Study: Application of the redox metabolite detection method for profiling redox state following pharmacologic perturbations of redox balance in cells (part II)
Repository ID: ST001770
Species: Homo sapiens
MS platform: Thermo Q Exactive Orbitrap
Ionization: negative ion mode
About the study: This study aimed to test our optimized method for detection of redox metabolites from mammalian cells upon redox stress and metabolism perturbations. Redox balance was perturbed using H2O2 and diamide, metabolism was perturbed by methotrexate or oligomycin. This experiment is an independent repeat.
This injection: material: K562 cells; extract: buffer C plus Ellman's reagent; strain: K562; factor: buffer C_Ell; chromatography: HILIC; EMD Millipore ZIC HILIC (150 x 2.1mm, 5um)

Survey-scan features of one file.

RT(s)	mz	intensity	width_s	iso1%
311	269.039	3.1e6	26	-
311	760.969	3.1e6	32	-
311	217.020	1.8e6	34	-
311	319.003	1.5e6	27	19
311	91.022	1.2e6	68	-
313	364.999	1.5e6	28	-
313	106.996	1.3e6	19	-
315	89.024	1.1e7	6	-
317	758.971	1.6e7	32	34
317	131.091	5.6e6	6	5
322	130.087	1.3e8	15	-
322	129.019	2.1e6	28	-
322	137.105	1.5e6	15	-
322	160.062	1.2e6	23	-
324	726.997	9.6e6	26	32
326	89.024	4.6e8	9	4
326	166.054	1.3e6	86	-
326	553.004	1.1e6	33	22
328	89.021	3.2e6	9	-
330	89.022	3.9e6	19	-
335	89.025	5.4e8	11	3
337	187.042	1.6e7	34	7
337	186.046	3.8e6	34	-
337	87.009	1.3e6	34	-
341	89.024	5.3e8	11	0
347	130.087	8.5e7	17	7
350	89.028	3.5e6	19	-
352	89.022	2.1e6	13	-
356	89.025	1.6e8	15	-
358	142.999	1.4e6	6	-
365	111.009	1.4e6	13	-
366	347.026	1.6e6	17	16
369	89.025	3.0e7	9	-
369	203.083	1.0e7	19	12
369	129.019	9.6e6	41	-
369	148.044	7.2e6	19	5
369	173.009	5.6e6	22	-
369	142.999	3.9e6	30	-
369	99.009	1.3e6	22	-
369	233.030	1.2e6	28	11
378	254.016	8.4e6	17	6
378	236.005	1.8e6	17	7
382	217.083	2.2e6	11	-
386	128.035	6.0e8	9	6
386	320.063	1.3e7	8	13
386	302.052	9.1e6	8	11
386	279.060	4.7e6	6	8
386	257.078	4.1e6	4	9
386	752.976	4.1e6	9	24
386	730.993	2.4e6	6	33
386	651.092	2.1e6	7	31
386	129.032	1.8e6	9	-
386	386.973	1.7e6	9	11
386	373.017	1.1e6	6	19
386	189.004	1.1e6	11	-
387	364.991	1.6e8	6	15
387	321.001	3.6e6	8	14
388	274.000	2.2e7	7	13
388	230.010	6.6e6	7	12
388	153.997	6.5e6	11	6
388	123.999	3.3e6	9	-
388	241.020	2.5e6	7	14
388	165.997	2.2e6	9	-
388	167.005	1.7e6	9	-
388	150.017	1.7e6	13	-
388	197.031	1.5e6	9	-
388	150.002	1.5e6	11	-
388	120.999	1.2e6	9	-
390	389.012	1.1e6	7	15
393	254.016	6.6e6	10	6
393	130.087	1.5e6	26	7
394	236.005	1.6e6	10	7
395	146.046	1.0e7	13	5
397	203.068	1.6e6	11	7
399	189.041	2.3e6	13	7
401	89.024	4.2e6	24	-
401	320.063	2.1e6	18	13
401	243.062	1.4e6	13	11
401	129.039	1.4e6	11	-
403	302.052	1.4e6	17	13
404	126.905	2.4e6	11	-
406	94.981	1.5e6	26	-
406	91.022	1.1e6	9	-
412	75.009	1.2e6	11	-
415	116.072	2.3e7	15	6
419	151.026	5.3e6	13	5
421	166.054	1.1e6	63	-
423	91.022	1.2e6	17	3
429	333.019	2.7e6	17	16
430	242.028	1.2e6	16	13
434	114.056	3.5e7	15	6
434	121.030	1.4e6	20	-
443	121.030	1.5e6	17	-
445	173.009	2.8e6	56	6
445	151.061	2.1e6	15	6
445	348.963	2.0e6	15	10
445	94.981	1.7e6	82	-
445	142.999	1.6e6	17	6
447	180.067	3.3e7	15	10
447	261.062	2.4e6	18	13
447	383.123	2.3e6	12	20
447	202.049	1.4e6	17	9
449	91.022	1.2e6	41	-
451	105.019	7.2e6	15	3
464	121.030	1.9e6	13	-
469	142.999	1.1e6	13	-
473	367.106	2.9e6	14	13
473	173.093	1.1e6	13	7
475	89.024	3.7e6	65	-
475	71.014	1.5e6	20	3
475	179.056	1.3e6	20	6
480	113.025	1.2e6	11	-
482	165.020	6.2e6	50	8
482	327.057	4.4e6	13	11
482	121.030	2.4e6	22	8
482	287.052	2.3e6	14	11
482	323.080	1.7e6	13	11
482	103.004	1.1e6	7	-
488	167.021	8.2e6	13	6
488	335.050	1.3e6	7	11
490	355.052	3.0e6	13	14
490	331.054	2.3e6	9	11
493	163.025	3.0e7	15	6
495	103.004	7.3e6	15	3
495	307.048	1.9e6	10	14
495	353.090	1.4e6	11	10
495	485.020	1.3e6	8	21
496	279.053	2.9e6	10	10
496	325.095	1.8e6	13	14
497	135.030	4.0e7	13	4
497	181.072	1.2e7	13	7
497	106.996	3.2e6	9	-
499	184.961	1.6e6	13	5
500	316.991	9.2e7	16	-
501	197.987	7.3e7	17	8
501	153.997	1.1e7	17	6
501	634.991	8.7e6	12	25
501	318.987	8.0e6	16	11
501	656.974	2.5e6	14	24
503	317.994	1.0e7	15	13
503	96.970	4.1e6	9	-
503	185.969	2.8e6	15	5
503	270.946	2.4e6	13	-
503	142.999	2.4e6	6	-
503	272.944	2.4e6	12	8
503	99.009	2.1e6	6	-
503	338.973	1.7e6	20	12
503	229.959	1.6e6	16	-
503	320.998	1.5e6	15	-
503	507.002	1.1e6	15	16
506	189.004	1.5e6	24	-
506	85.030	1.3e6	15	-
508	89.024	3.7e6	9	-
508	111.009	3.6e6	11	-
510	180.991	1.6e6	13	-
512	145.014	1.3e8	13	5
512	142.999	1.1e7	17	6
512	99.009	8.7e6	11	-
512	208.986	7.8e6	21	7
512	115.004	3.9e6	13	-
512	217.048	3.8e6	15	6
512	98.967	3.0e6	13	-
514	226.997	1.0e8	15	7
514	129.019	1.4e7	21	5
514	191.020	1.3e7	56	7
514	173.009	1.3e7	17	7
514	96.970	8.3e6	11	-
514	87.009	2.8e6	21	-
514	112.988	2.5e6	17	-
514	175.025	2.4e6	19	8
514	85.030	2.4e6	17	5
514	206.031	2.2e6	47	9
514	117.019	2.2e6	21	-
514	190.036	1.9e6	17	6
514	92.928	1.8e6	11	-
514	290.088	1.3e6	9	12
514	244.023	1.3e6	10	8
514	94.925	1.3e6	13	-
514	275.054	1.2e6	10	11
516	215.033	1.3e8	13	7
516	226.013	3.4e6	17	8
518	308.099	1.9e6	14	12
518	286.003	1.1e6	10	13
520	367.106	3.0e6	28	14
523	118.051	7.7e6	11	5
523	89.024	5.0e6	15	-
523	292.073	3.6e6	11	8
524	242.080	2.6e6	12	9
525	88.040	1.0e7	6	-
527	154.062	1.2e7	24	6
527	171.007	7.4e6	11	3
527	318.096	6.2e6	11	9
527	113.024	2.4e6	13	-
528	256.096	1.7e6	11	7
529	130.051	2.1e7	9	5
529	130.062	1.6e7	13	4
529	310.126	4.9e6	13	-
529	387.166	4.0e6	9	13
529	197.022	1.2e6	13	5
531	88.041	2.0e7	6	4
531	195.051	1.1e7	15	6
531	112.052	1.3e6	13	-
533	165.041	2.2e7	15	6
533	353.090	2.3e6	13	14
533	310.115	1.7e6	13	12
536	168.013	1.5e6	13	-
540	139.985	9.8e6	15	2
540	179.056	3.3e6	24	8
540	295.043	2.9e6	13	10
540	85.030	1.8e6	15	-
540	379.070	1.4e6	31	15
542	129.019	1.1e7	17	-
542	147.030	9.8e6	21	5
542	89.024	7.2e6	24	3
542	71.014	4.2e6	15	3
542	87.009	3.5e6	11	3
542	101.024	2.8e6	30	6
542	348.107	2.1e6	7	11
542	161.046	1.3e6	28	-
542	143.035	1.1e6	26	9
542	353.054	1.1e6	13	10
543	346.056	2.7e6	11	10
544	168.043	4.2e6	11	4
545	272.089	3.1e6	17	12
546	331.072	4.4e7	15	11
546	325.126	3.6e6	6	12
546	337.089	1.2e6	6	14
547	662.104	8.8e6	11	25
547	319.079	1.6e6	6	12
548	165.020	1.2e7	34	9
548	540.054	5.2e6	11	21
548	121.030	4.4e6	11	7
548	108.013	1.8e6	13	-
551	145.062	1.1e8	13	5
551	127.051	8.7e6	11	5
551	195.051	8.5e6	15	-
551	128.035	5.8e6	15	-
553	126.003	2.8e6	6	-
553	371.084	1.4e6	10	9
555	175.015	7.8e6	21	-
555	838.141	1.8e6	11	41
557	124.007	9.5e7	15	2
557	115.004	5.3e7	6	-
557	87.009	7.8e6	9	-
557	456.087	3.7e6	25	14
557	249.022	3.5e6	11	-
557	189.004	1.8e6	28	-
557	322.022	1.7e6	22	-
557	365.037	1.6e6	18	-
558	499.052	1.4e6	12	20
559	300.040	3.8e7	13	10
559	175.086	3.2e6	6	-
559	271.004	1.3e6	20	1
561	175.017	2.1e7	17	-
561	131.046	1.1e7	13	-
561	175.012	4.3e6	17	-
561	113.036	1.9e6	11	-
561	375.003	1.7e6	14	-
563	175.025	3.0e9	19	7
563	351.058	1.0e8	16	14
563	87.009	1.1e7	15	-
566	175.032	1.6e7	17	-
566	359.043	7.4e6	22	-
566	174.017	6.7e6	26	-
566	175.035	6.0e6	19	-
566	373.040	5.7e6	19	11
566	127.004	5.1e6	17	-
566	113.024	4.6e6	19	-
566	116.007	4.0e6	17	-
566	176.020	1.6e6	9	-
568	174.998	1.8e6	17	-
568	175.047	1.5e6	11	-
570	175.038	3.1e6	9	-
570	358.047	2.0e6	22	-
570	112.988	1.3e6	24	-
570	360.046	1.2e6	22	-
572	135.030	3.3e6	21	-
574	406.009	2.4e6	9	18
576	385.063	1.9e6	21	-
577	534.123	2.5e6	9	24
578	367.053	7.8e6	15	13
578	134.047	1.4e6	17	-
581	165.020	9.8e6	43	9
581	214.049	5.3e6	13	-
581	74.025	4.6e6	13	-
581	104.035	4.1e6	11	3
581	358.091	1.1e6	12	16
583	96.970	2.9e7	13	-
583	182.059	2.8e7	13	6
583	130.051	5.8e6	9	-
583	280.036	3.8e6	9	5
583	122.985	3.1e6	13	-
583	152.012	2.0e6	13	-
583	168.043	1.9e6	15	-
583	91.022	1.5e6	110	-
584	427.126	1.2e6	10	20
585	146.046	1.3e8	11	6
585	244.059	2.5e7	13	6
585	128.035	1.6e7	13	5
585	102.056	7.3e6	9	5
585	329.113	5.3e6	9	10
585	154.028	1.4e6	13	-
585	114.020	1.4e6	9	-
587	174.041	1.3e8	13	6
588	350.074	4.0e6	13	-
595	686.125	1.7e6	14	34
596	132.030	4.9e7	13	4
596	88.040	1.4e6	24	-
597	251.024	1.2e6	14	-
598	503.055	7.1e7	12	19
598	304.061	3.2e7	13	10
598	153.997	2.7e7	15	6
598	171.007	1.1e7	11	5
598	367.053	6.0e6	23	14
598	347.039	3.2e6	9	11
600	135.030	4.8e6	34	-
602	394.966	1.2e6	9	15
604	426.023	5.4e6	14	11
604	385.063	1.5e6	27	-
608	210.029	1.8e7	11	4
608	78.959	4.8e6	13	-
608	192.018	2.0e6	11	-
610	421.065	3.3e6	7	10
611	606.076	2.8e7	12	20
611	273.038	1.7e6	15	10
613	277.944	9.1e6	14	7
613	117.019	6.5e6	11	4
613	302.534	3.2e6	14	19
613	345.024	1.3e6	11	10
615	168.991	4.1e6	11	2
616	338.989	2.2e6	7	5
617	361.018	5.9e6	11	10
617	379.029	1.5e6	11	-
621	94.981	1.6e6	9	-
624	401.058	1.7e6	17	13
626	191.020	1.7e7	26	7
626	147.030	1.2e7	24	6
626	129.019	9.2e6	26	5
626	209.030	3.8e6	24	7
626	87.009	3.6e6	15	3
626	99.009	1.2e6	17	4
628	145.014	2.6e6	13	5
628	101.024	1.7e6	17	4
628	383.048	1.6e6	16	14
628	89.024	1.5e6	22	-
628	121.030	1.4e6	9	-
632	96.970	2.0e6	7	-
632	163.025	1.6e6	15	7
632	75.009	1.2e6	15	-
637	229.012	2.9e6	20	5
637	326.989	1.2e6	8	6
639	245.972	7.6e6	10	7
639	78.959	6.5e6	9	-
639	288.997	1.1e6	10	7
640	512.823	2.2e6	14	7
641	414.847	2.6e6	12	5
644	221.060	3.6e6	12	7
645	333.060	2.1e6	11	10
645	412.883	1.8e6	18	2
645	480.983	1.8e6	17	-
645	128.035	1.5e6	9	-
647	133.014	1.4e8	13	5
647	115.004	1.4e7	11	4
647	135.030	8.8e6	6	-
647	292.924	5.6e6	18	-
647	314.906	2.7e6	19	-
647	158.925	1.2e6	19	-
649	275.022	3.2e6	9	9
650	194.947	3.3e7	19	-
650	176.936	2.1e7	19	-
650	168.991	3.3e6	13	-
650	105.019	2.4e6	13	6
650	266.968	2.0e6	12	4
650	216.929	1.2e6	24	-
652	179.056	7.0e7	13	7
652	259.023	4.5e6	22	8
652	161.046	3.6e6	13	5
652	277.033	3.2e6	10	7
652	357.000	2.2e6	18	7
654	129.019	1.8e6	11	-
655	289.033	3.2e6	11	8
659	625.936	1.5e6	12	28
660	505.989	5.0e7	14	11
660	527.958	1.0e7	14	23
660	263.475	7.3e6	14	20
660	426.023	5.6e6	14	10
663	516.973	1.1e6	10	44
665	565.049	2.2e7	14	16
665	529.956	1.5e6	14	-
666	402.996	1.2e6	19	-
667	135.030	4.5e7	22	4
667	207.015	1.3e7	19	7
669	289.116	1.7e6	11	9
669	282.020	1.1e6	13	7
670	423.023	3.6e6	15	-
679	259.023	7.0e6	11	6
679	285.073	1.2e6	10	14
680	303.084	4.7e6	10	12
682	393.008	3.5e6	15	10
683	370.979	1.2e6	10	8
